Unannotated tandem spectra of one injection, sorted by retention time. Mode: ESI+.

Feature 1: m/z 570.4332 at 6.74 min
553.2344 100
371.0934 35
554.2363 27
133.0374 19
177.0468 13
555.2379 10
315.1773 9
221.0578 9
372.0967 6
265.0681 6
271.1667 5
309.0810 5
327.0843 4
183.1447 3

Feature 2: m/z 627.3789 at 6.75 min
325.0818 100
326.0851 24
624.2183 10
327.0877 9
337.9738 7
336.9786 7
411.2086 7
199.0577 6
527.6379 5
343.0527 5
429.2196 5
269.0353 5
479.0852 5
135.0305 4

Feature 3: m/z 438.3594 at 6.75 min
239.0629 100
421.2016 96
133.0369 39
422.2043 31
240.0668 21
177.0468 11
195.0531 7
221.0578 7
134.0414 6
183.1441 6
155.0417 5
422.2528 5
199.0493 4
315.1771 4

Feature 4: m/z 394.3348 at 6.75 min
195.0518 100
377.1903 64
133.0371 17
378.1932 14
196.0565 10
177.0471 10
183.1455 7
113.0924 4
151.0418 4
175.0849 4
197.0591 4
127.1009 4
141.1094 4
89.0284 3

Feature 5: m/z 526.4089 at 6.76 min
509.4029 100
327.1996 44
510.4055 30
133.0845 15
177.1107 12
328.2038 8
221.1373 6
315.2878 6
271.2617 5
511.4090 5
183.2085 4
309.1883 4
265.1610 3
239.1457 2

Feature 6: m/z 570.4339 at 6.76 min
553.4293 100
371.2260 40
554.4321 37
133.0842 11
177.1096 11
221.1378 10
372.2295 7
283.1700 6
555.4366 6
315.2886 5
309.1906 5
271.2617 4
265.1632 4
183.2117 4

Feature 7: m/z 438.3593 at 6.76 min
239.1475 100
421.3500 95
133.0850 36
422.3546 26
240.1506 20
177.1101 13
221.1382 7
315.2902 5
183.2079 4
113.1289 4
333.2921 3
151.0940 3
89.0590 3
195.1215 3

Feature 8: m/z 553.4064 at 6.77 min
371.2271 100
133.0844 69
177.1108 51
315.2904 29
221.1383 27
283.1794 22
271.2602 21
117.0920 20
372.2301 17
551.3494 15
327.2041 15
222.1347 14
183.2084 14
141.1609 13

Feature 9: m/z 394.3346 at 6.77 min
195.1221 100
377.3231 65
378.3276 27
177.1110 19
133.0840 14
196.1241 10
113.1310 6
183.2092 4
379.3289 4
107.0693 4
392.3069 4
127.1442 3
333.2950 3
119.0839 2

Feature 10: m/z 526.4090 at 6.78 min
509.4028 100
327.2002 48
510.4080 34
133.0844 17
177.1102 13
328.2036 8
221.1371 6
315.2870 6
511.4087 5
271.2606 5
183.2101 4
283.1750 4
227.2347 3
265.1634 3

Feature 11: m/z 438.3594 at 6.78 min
239.1475 100
421.3505 100
133.0844 28
422.3541 25
240.1510 14
177.1096 12
221.1367 7
423.3559 5
151.0938 5
315.2854 4
195.1192 4
271.2617 4
241.1514 4
127.1439 4

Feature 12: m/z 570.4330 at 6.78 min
553.4286 100
371.2258 34
554.4335 26
133.0845 15
177.1100 12
315.2876 12
555.4343 11
271.2613 11
221.1379 10
265.1654 9
372.2314 9
327.1964 6
183.2135 6
178.1102 4

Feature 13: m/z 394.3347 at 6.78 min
195.1212 100
377.3240 67
378.3281 17
133.0849 14
196.1247 14
177.1100 9
151.0959 6
141.1601 3
127.1468 2
145.0989 2
197.1297 2

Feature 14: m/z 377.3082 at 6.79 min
195.1212 100
133.0851 37
151.0949 19
196.1239 16
149.0572 9
177.1108 6
152.1026 6
159.1208 6
183.2093 6
129.0674 6
333.2903 6
141.0184 5
134.0867 5
250.0836 5

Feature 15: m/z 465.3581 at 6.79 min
283.1733 100
133.0834 48
177.1095 42
421.3481 23
239.1458 18
284.1762 15
111.1142 11
285.1747 10
227.2337 9
183.2118 8
399.3304 8
221.1368 8
257.1822 7
265.1538 7

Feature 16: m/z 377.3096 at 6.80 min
195.1216 100
133.0843 33
177.1107 23
127.1470 11
105.0302 9
196.1265 9
107.0686 9
315.2859 7
183.2063 6
151.0951 6
177.0846 6
201.1067 5
346.2123 5
113.1300 4

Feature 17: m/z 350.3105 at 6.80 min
151.0951 100
333.2982 27
133.0844 19
152.0981 11
334.3005 7
107.0677 6
113.1305 5
127.1474 4
335.3070 4
252.1535 3
342.7032 3
204.1024 3
141.1653 3
99.1154 2

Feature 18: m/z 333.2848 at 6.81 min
149.0582 100
151.0950 70
150.0611 39
105.0317 26
133.0845 17
107.0714 13
134.0906 13
184.2208 9
153.0948 8
177.1128 7
98.1064 6
106.0391 6
319.3052 6
113.1289 6

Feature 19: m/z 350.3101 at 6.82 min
151.0944 100
333.2984 43
133.0848 14
334.2992 8
152.1002 6
127.1464 5
107.0694 4
183.2079 4
271.2638 4
215.0528 3
335.2996 3
327.1279 3
105.0260 2
268.1303 2

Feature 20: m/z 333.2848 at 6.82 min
149.0584 100
151.0936 75
105.0345 16
127.1472 16
152.0965 11
133.0857 7
305.6927 7
108.0734 7
331.2292 7
89.0599 7
113.1314 7
153.1046 6
195.9205 6
301.6910 6

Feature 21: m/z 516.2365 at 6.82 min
177.0885 100
377.1934 24
105.0310 21
178.0927 9
191.1797 8
378.1900 8
123.0410 8
454.3324 6
435.3239 6
245.1561 5
513.3593 5
415.2595 5
230.1762 5
421.3518 5

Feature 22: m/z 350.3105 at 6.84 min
151.0953 100
333.2972 32
334.2965 11
152.0994 11
133.0850 10
134.0894 10
153.0947 7
183.2093 7
113.1309 6
127.1474 6
335.3032 4
152.1245 4
228.2407 4
238.1375 4

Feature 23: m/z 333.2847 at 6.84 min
149.0595 100
105.0321 36
151.0948 27
150.0622 17
331.2327 5
133.0874 4
149.0141 4
201.9944 4
331.2699 4
106.0369 4
152.1004 4
201.1025 4
215.1811 4
279.8218 4

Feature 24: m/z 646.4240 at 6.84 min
466.3870 100
467.3892 38
628.4371 30
484.4012 27
629.4461 18
138.0892 17
126.0897 12
337.1013 10
448.3741 10
156.1015 9
139.0907 9
485.3958 9
109.0636 8
96.0788 8

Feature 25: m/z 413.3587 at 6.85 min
395.3633 100
93.0665 18
159.1175 18
396.3706 18
411.3531 17
213.1582 15
273.2201 15
147.1126 11
105.0659 10
255.2073 10
175.1460 10
173.1308 9
393.3486 9
199.1457 8

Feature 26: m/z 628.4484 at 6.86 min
413.3759 100
431.3834 38
414.3776 36
395.3661 35
325.1971 33
396.3709 28
145.0981 25
337.0995 17
159.1148 17
287.2309 17
611.4369 13
144.0899 13
437.3378 13
239.1311 12

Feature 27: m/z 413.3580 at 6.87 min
395.3652 100
396.3682 58
411.2330 56
411.3670 36
251.1787 26
133.0979 24
396.4146 23
241.1970 22
273.2110 22
91.0541 18
175.1022 17
255.2075 17
130.0812 17
259.1658 17

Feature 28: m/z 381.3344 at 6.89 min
159.1131 100
255.2081 94
195.1214 67
133.0991 66
105.0691 65
173.1273 65
201.1616 61
147.1182 52
171.1158 46
95.0836 45
131.0833 42
157.0971 39
161.1324 35
285.1784 35

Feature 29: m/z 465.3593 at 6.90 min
283.1742 100
133.0845 45
239.1471 29
177.1092 27
421.3433 16
221.1353 13
431.3171 11
113.1309 11
284.1783 11
396.3331 10
178.1173 10
315.2899 9
271.2625 8
397.3074 7

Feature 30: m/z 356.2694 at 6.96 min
163.0761 100
113.1331 82
296.2903 77
113.0570 68
139.0750 60
193.1228 60
116.0552 58
158.0067 58
312.1995 58
314.2932 58
314.8891 55
159.0832 52
229.0645 52
169.9527 50

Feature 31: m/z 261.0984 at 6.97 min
189.1263 100
243.1058 50
121.0620 46
227.1637 46
219.0834 42
259.1563 42
207.1444 40
108.0900 38
109.1010 38
147.1151 38
205.1944 38
190.1264 33
259.1193 27

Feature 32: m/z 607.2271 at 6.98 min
163.0736 100
105.0316 42
303.1777 22
427.1631 18
365.1253 15
164.0782 12
221.1114 11
165.0755 8
183.0998 7
380.2985 7
570.3799 6
187.0949 6
348.2646 6
532.2603 6

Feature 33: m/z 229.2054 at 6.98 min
103.0731 100
117.0907 41
95.0844 24
131.1057 21
109.0998 20
145.1187 19
121.0985 19
191.1751 18
159.1376 18
187.1662 18
104.0767 16
111.0793 15
139.1108 15
101.0585 12

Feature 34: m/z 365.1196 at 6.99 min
251.0453 100
252.0491 15
243.0924 13
303.1458 12
285.1446 11
233.0360 11
152.0606 10
322.1162 10
253.0462 9
344.1711 9
339.1664 9
168.0592 8
244.1016 7
342.0663 7

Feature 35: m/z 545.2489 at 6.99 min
337.1058 100
273.1768 79
398.2944 79
509.3880 74
265.1433 63
171.1000 58
122.1032 56
433.2684 56
442.3384 56
473.3621 56
246.1499 53
283.2041 53
369.2342 53
134.1026 51

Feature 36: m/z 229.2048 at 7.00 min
103.0732 100
149.0581 79
135.1165 66
191.1759 49
121.1002 45
131.1082 45
109.0993 38
125.0934 38
145.1189 38
117.0882 37
159.1381 37
126.1007 26
181.9475 26
105.0328 25

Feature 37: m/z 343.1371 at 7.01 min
163.0737 100
105.0317 38
164.0758 19
251.2268 9
307.2631 9
107.0835 6
195.0446 6
254.1459 6
116.9971 6
227.1334 6
341.1768 6
163.1153 5
213.1355 5
289.1502 5

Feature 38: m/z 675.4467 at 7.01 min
365.1342 100
337.1029 64
343.1525 14
163.0737 12
133.0852 8
360.1773 7
366.1377 6
149.0568 6
184.0685 6
668.4401 5
329.2091 5
333.1964 4
470.3388 4
273.1110 4

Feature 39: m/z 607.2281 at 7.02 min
163.0728 100
105.0323 20
395.3607 13
221.1138 12
164.0771 11
445.3694 9
365.1312 6
396.3660 5
222.1191 5
411.3558 5
605.4217 4
337.0991 4
216.1268 4
369.1348 4

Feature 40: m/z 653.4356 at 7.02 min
337.1019 100
338.1047 22
365.1334 16
133.0845 6
339.1036 5
366.1371 4
356.3430 4
651.4096 4
650.6337 4
201.1091 4
468.6802 4
315.1497 3
321.2411 3
211.1143 3

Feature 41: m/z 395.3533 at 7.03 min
195.1206 100
377.3240 94
378.3286 28
133.0856 24
145.0990 16
105.0678 13
196.1256 12
177.1102 11
159.1159 10
119.0832 10
299.2678 9
255.2103 9
271.2592 8
147.1152 8

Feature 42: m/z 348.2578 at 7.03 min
151.0943 100
333.2960 41
133.0828 20
152.0974 15
113.1308 9
172.1365 7
146.0990 7
179.0944 7
183.2018 7
287.0984 7
160.1630 7
254.0761 6
257.2487 6
313.2784 6

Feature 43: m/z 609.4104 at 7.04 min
395.3646 100
163.0730 45
396.3668 22
105.0306 21
133.0850 18
221.1141 18
601.9314 14
311.2534 11
365.1367 11
411.3615 11
601.4291 10
532.3828 9
145.1000 9
267.1524 8

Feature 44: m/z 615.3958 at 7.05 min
611.9080 100
397.3750 88
395.3583 75
337.1062 73
326.2051 68
603.4044 64
612.4161 64
325.1945 61
604.3957 56
311.2561 54
228.1294 49
430.2486 49
159.1142 47
161.1181 47

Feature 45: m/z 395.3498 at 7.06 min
195.1216 100
145.0998 83
377.3236 66
159.1151 37
157.0982 32
255.2084 30
147.1154 29
275.2715 26
289.2875 25
133.1000 25
199.1436 23
173.1311 23
241.1942 21
117.0682 20

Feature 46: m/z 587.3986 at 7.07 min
578.9108 100
579.4067 92
480.7983 46
311.2575 42
581.3912 42
584.3104 42
584.4751 40
256.2615 38
429.3709 35
123.1115 34
365.1341 34
255.1773 31
341.2213 29
372.2805 29

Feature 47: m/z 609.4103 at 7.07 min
395.3642 100
396.3702 27
531.3904 23
163.0749 21
411.3634 20
393.3402 12
311.2570 12
429.3724 11
365.1329 11
255.2109 10
601.9191 10
447.3803 10
527.4313 9
526.4296 9

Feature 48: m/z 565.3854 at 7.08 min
557.3967 100
556.8929 96
133.0826 58
559.3784 47
325.1947 41
563.3805 33
458.7872 27
124.0823 23
111.0743 21
501.3484 21
99.1191 20
332.7577 20
406.2456 20
535.8988 20

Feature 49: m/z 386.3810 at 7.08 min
368.3865 100
369.3885 24
350.3814 19
331.1096 11
327.0809 11
344.7042 11
157.9766 10
311.0971 10
333.3128 10
350.4159 10
277.0946 9
250.2499 9
257.1469 9
360.1213 9

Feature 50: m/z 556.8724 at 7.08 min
349.7723 100
329.3084 86
257.0927 67
91.0541 65
525.3973 63
554.8788 63
553.3064 60
219.1744 58
327.7593 58
342.0737 58
176.1507 56
301.1316 56
373.8126 56
548.4018 56

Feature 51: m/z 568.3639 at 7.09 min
565.9082 100
565.4079 81
566.4136 47
556.8965 36
557.9043 18
133.0860 12
261.1089 10
559.3707 10
565.3557 10
315.1217 9
149.0592 8
243.1460 8
337.1004 8
406.7828 8

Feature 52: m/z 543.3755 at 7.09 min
534.8828 100
535.3840 65
535.8798 35
177.1093 34
537.3593 30
125.0915 24
365.1328 20
536.3886 18
540.3806 18
525.3744 17
233.0778 15
538.3680 14
541.3394 14
337.1008 14

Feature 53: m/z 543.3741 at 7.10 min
534.8832 100
535.3849 87
133.0831 42
535.8851 31
537.3569 30
221.1359 21
536.3865 19
537.8626 19
177.1109 17
372.2841 14
339.7169 13
197.2332 12
337.1040 11
540.3862 10

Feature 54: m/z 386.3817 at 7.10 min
368.3859 100
369.3914 62
276.0695 12
350.3754 11
163.0747 10
229.0642 10
258.1360 10
349.3484 10
111.1099 10
183.1427 10
294.6803 10
313.2503 10
366.3429 10
376.2110 10

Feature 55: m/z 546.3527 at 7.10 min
543.3962 100
543.8964 93
544.3992 74
534.8815 32
535.3849 32
537.3575 28
133.0833 23
177.1085 22
330.2417 15
337.1021 14
537.8686 12
471.3432 11
543.3370 10
365.1341 10

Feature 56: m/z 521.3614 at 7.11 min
512.8695 100
513.3690 45
515.3452 33
513.8713 28
133.0848 27
515.8482 15
414.7578 10
177.1115 9
415.2643 8
285.2750 8
327.7609 7
406.7427 6
502.3297 6
406.2397 6

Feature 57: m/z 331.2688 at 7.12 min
149.0575 100
105.0321 31
313.2724 20
239.2340 16
314.2733 13
111.1162 9
150.0667 9
221.2229 8
240.2387 7
257.2416 7
138.1386 6
113.0759 5
145.0628 5
149.0189 5

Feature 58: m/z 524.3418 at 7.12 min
521.8854 100
521.3824 69
512.8701 40
522.3857 36
513.3708 28
515.3468 21
221.1352 19
515.8456 19
133.0848 18
177.1086 13
414.7623 9
513.8759 9
491.3708 9
473.3710 9

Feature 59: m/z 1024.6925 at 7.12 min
221.1480 100
441.2173 82
175.0364 76
117.0919 73
502.3684 73
259.0697 71
145.0988 68
213.1037 68
561.2570 68
679.4419 68
972.1200 68
1007.7206 68
118.0901 65
363.2029 65

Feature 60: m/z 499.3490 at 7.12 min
490.8574 100
491.3599 62
493.3348 20
493.8368 18
491.8604 17
133.0840 11
492.3606 9
392.7464 9
395.2176 9
497.3635 8
261.1048 7
210.1119 6
327.7629 6
494.3376 5

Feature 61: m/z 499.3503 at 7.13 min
490.8567 100
491.3566 41
493.3341 31
491.8597 15
493.8315 12
177.1127 9
133.0849 8
384.2275 8
492.3613 7
384.7348 6
497.3498 6
468.8378 6
492.8616 6
261.1055 6

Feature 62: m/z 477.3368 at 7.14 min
468.8437 100
469.3446 69
471.3221 30
471.8143 21
469.8457 17
221.1325 12
121.1035 10
373.7129 10
177.1151 9
370.7286 9
133.0848 8
475.3713 7
439.2773 7
241.2523 7

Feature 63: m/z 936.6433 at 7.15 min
395.3723 100
117.0896 68
155.0836 68
919.6558 63
694.8623 56
920.6590 54
686.8149 53
743.9684 53
148.9775 51
791.8615 49
133.0867 47
181.1015 47
773.0202 46
168.0940 44

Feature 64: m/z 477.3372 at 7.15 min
468.8417 100
469.3412 42
469.8452 28
471.3195 19
471.8251 12
462.3875 9
470.3450 8
362.2172 8
441.3798 8
371.2357 7
370.7339 7
133.0860 7
285.2798 6
460.8154 5

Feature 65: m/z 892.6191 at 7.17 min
875.6219 100
133.0829 59
876.6277 31
396.3644 25
285.2778 23
143.0678 18
395.3636 18
320.3168 17
809.5038 17
411.2982 16
634.5322 16
203.1261 16
117.0904 15
417.3522 15

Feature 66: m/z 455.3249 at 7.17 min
446.8293 100
447.3313 31
449.3085 30
447.8351 27
449.8085 14
133.0834 13
340.2052 10
351.2105 8
221.1333 7
439.3127 7
328.2504 7
340.7083 6
166.0818 5
285.2789 5

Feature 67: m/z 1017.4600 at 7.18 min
427.2052 100
641.3032 73
1014.5614 57
407.2238 54
325.2688 52
273.1692 51
495.2548 46
745.3460 46
395.3636 45
405.2245 45
105.0687 43
335.2283 42
799.4017 42
425.2888 39

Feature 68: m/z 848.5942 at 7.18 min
831.6014 100
177.1102 69
832.6056 57
133.0825 52
329.2999 32
365.1414 27
303.2882 26
286.2872 25
846.4698 25
845.6197 22
479.1282 21
139.1123 20
222.1454 20
249.0436 20

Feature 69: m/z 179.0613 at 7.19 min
161.0582 100
133.0625 34
162.0603 17
118.0385 14
89.0373 10
137.0611 8
103.0528 7
106.0369 7
128.9544 6
173.0456 6
134.0682 5
163.1311 5
164.1352 5
102.0461 5

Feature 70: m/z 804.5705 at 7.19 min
787.5748 100
788.5718 30
177.1144 29
329.3024 29
285.2775 27
441.2652 25
265.1579 19
547.4094 17
337.1042 16
397.2397 15
479.3547 15
529.4015 15
133.0850 14
365.1375 14

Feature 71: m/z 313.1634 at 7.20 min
149.0584 100
311.2510 35
311.1610 35
161.0949 33
105.0315 30
311.1862 26
177.0909 16
118.0749 15
134.1095 12
135.0404 11
293.1874 11
121.0619 10
185.0147 10
257.2439 10

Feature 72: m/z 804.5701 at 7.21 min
787.5756 100
788.5834 33
329.3038 27
133.0835 26
789.5819 23
177.1105 18
547.3994 16
330.3062 14
285.2772 13
221.1346 13
353.2159 11
417.3484 11
241.2475 10
353.2641 10

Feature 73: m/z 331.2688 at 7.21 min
313.2715 100
239.2344 61
149.0582 57
314.2754 34
105.0326 18
257.2444 17
123.1155 14
109.0986 12
240.2377 11
95.0826 10
221.2221 7
151.1457 7
137.1319 6
150.0612 6

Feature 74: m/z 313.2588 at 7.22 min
149.0588 100
105.0325 29
311.1620 26
161.0948 23
257.2459 21
177.0847 14
239.2374 11
227.1817 9
95.0850 9
96.0905 8
155.1061 8
113.1331 8
118.0744 8
211.2088 8

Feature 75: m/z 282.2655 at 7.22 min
265.2511 100
247.2392 99
243.2296 76
266.2534 51
111.1158 46
111.0797 42
114.0895 41
248.2424 40
149.1306 38
156.1359 38
163.1470 34
226.2155 34
135.1161 33
125.0944 30

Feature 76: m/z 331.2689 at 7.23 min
149.0580 100
313.2713 27
314.2751 20
105.0320 16
239.2369 15
109.0991 11
150.0613 11
240.2345 10
119.0868 5
107.0856 5
137.1287 5
257.2489 5
103.0750 4
167.0698 4

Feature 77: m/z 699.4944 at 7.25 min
177.1099 100
221.1346 76
329.3035 66
285.2733 57
133.0845 55
163.0730 54
337.1065 42
265.1655 37
309.1844 36
611.4678 36
343.1508 35
503.3029 35
197.2202 32
205.1401 31

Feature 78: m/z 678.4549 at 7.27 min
365.1338 100
337.1024 56
675.5342 18
366.1391 17
338.1073 16
674.5309 8
657.5103 7
261.1111 5
658.5057 5
163.0714 5
675.4309 4
367.1448 4
173.0509 4
455.1358 4

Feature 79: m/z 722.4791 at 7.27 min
365.1328 100
702.5198 61
204.9494 48
381.1031 47
718.5274 45
109.0968 44
407.2040 44
424.1834 44
243.1460 42
295.0150 42
617.4857 42
709.4029 40
107.0836 39
321.1786 39

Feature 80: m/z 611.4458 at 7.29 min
285.2776 100
329.3004 97
177.1070 94
221.1374 89
133.0849 82
265.1656 59
567.4479 54
415.2501 53
269.2464 39
309.1917 39
371.2238 38
241.2486 36
411.3619 36
397.3787 33

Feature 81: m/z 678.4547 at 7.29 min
365.1331 100
337.1020 61
366.1383 26
338.1076 13
367.1447 9
163.0761 6
674.5292 6
663.4632 5
301.2905 4
675.3853 4
675.4543 4
135.0738 4
270.2767 4
657.5059 4

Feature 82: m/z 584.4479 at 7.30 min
567.4454 100
568.4468 35
285.2769 14
371.2273 11
177.1110 10
133.0847 9
329.3013 9
221.1378 8
569.4495 7
241.2476 6
309.1938 5
265.1611 4
523.4127 4
327.1981 3

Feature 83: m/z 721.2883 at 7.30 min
105.0316 100
177.0882 95
378.1957 53
163.0728 46
178.0938 37
365.1351 36
377.1905 28
123.0418 27
106.0341 24
343.1558 21
379.2031 16
717.3737 16
578.2974 15
111.0424 13

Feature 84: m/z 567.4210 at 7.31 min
133.0843 100
371.2297 72
329.3000 64
177.1095 46
127.1479 34
265.1611 34
221.1341 28
197.2210 25
283.1715 24
285.2770 24
327.2009 23
299.1877 22
134.0897 19
353.2113 17

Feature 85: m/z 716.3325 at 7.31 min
177.0896 100
377.1947 49
105.0324 27
378.1962 14
577.3002 14
178.0914 11
505.2431 6
123.0434 4
699.3363 4
578.3048 3
111.0420 3
523.2476 2
106.0353 2
506.2436 2

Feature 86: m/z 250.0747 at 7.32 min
232.0740 100
203.0709 21
233.0772 21
204.0781 18
176.0605 18
202.0613 6
177.0639 5
105.0323 5
178.0739 4
151.0532 3
205.0800 3
207.0773 3
175.0508 2
220.0759 2

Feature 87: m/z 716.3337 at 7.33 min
177.0892 100
377.1944 41
105.0323 27
378.1974 13
577.2945 9
178.0910 8
578.2977 5
699.3359 4
123.0434 4
505.2394 4
111.0409 4
106.0326 2
95.0835 2
379.2004 2

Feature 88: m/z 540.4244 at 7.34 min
523.4180 100
524.4222 31
327.2003 22
133.0843 12
285.2770 12
177.1100 12
329.3039 10
525.4232 6
221.1368 5
265.1614 3
283.1725 2
479.3955 2
328.2031 2
197.2248 2

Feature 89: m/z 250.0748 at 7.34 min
232.0739 100
203.0714 35
204.0776 25
151.0536 15
176.0587 13
202.0625 13
233.0765 12
169.0621 10
177.0630 9
105.0343 8
205.0808 6
201.0569 6
105.0686 5
234.0791 5

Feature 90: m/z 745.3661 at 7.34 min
384.1912 100
385.1957 49
402.1981 11
465.2160 7
251.0808 7
386.1984 5
383.2711 4
379.2815 4
387.1954 4
743.4371 4
381.1049 4
250.0833 3
384.3877 3
380.2827 3

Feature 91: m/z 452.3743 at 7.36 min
435.3657 100
239.1469 30
436.3686 21
133.0840 14
241.2502 7
285.2750 7
177.1099 7
437.3691 5
329.3051 5
413.3740 5
240.1510 4
370.2993 3
97.0986 3
178.1146 3

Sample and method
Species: Homo sapiens
Acquired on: maXis
Study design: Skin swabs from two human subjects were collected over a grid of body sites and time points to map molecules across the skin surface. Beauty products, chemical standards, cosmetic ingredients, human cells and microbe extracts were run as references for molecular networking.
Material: skin swab
Study: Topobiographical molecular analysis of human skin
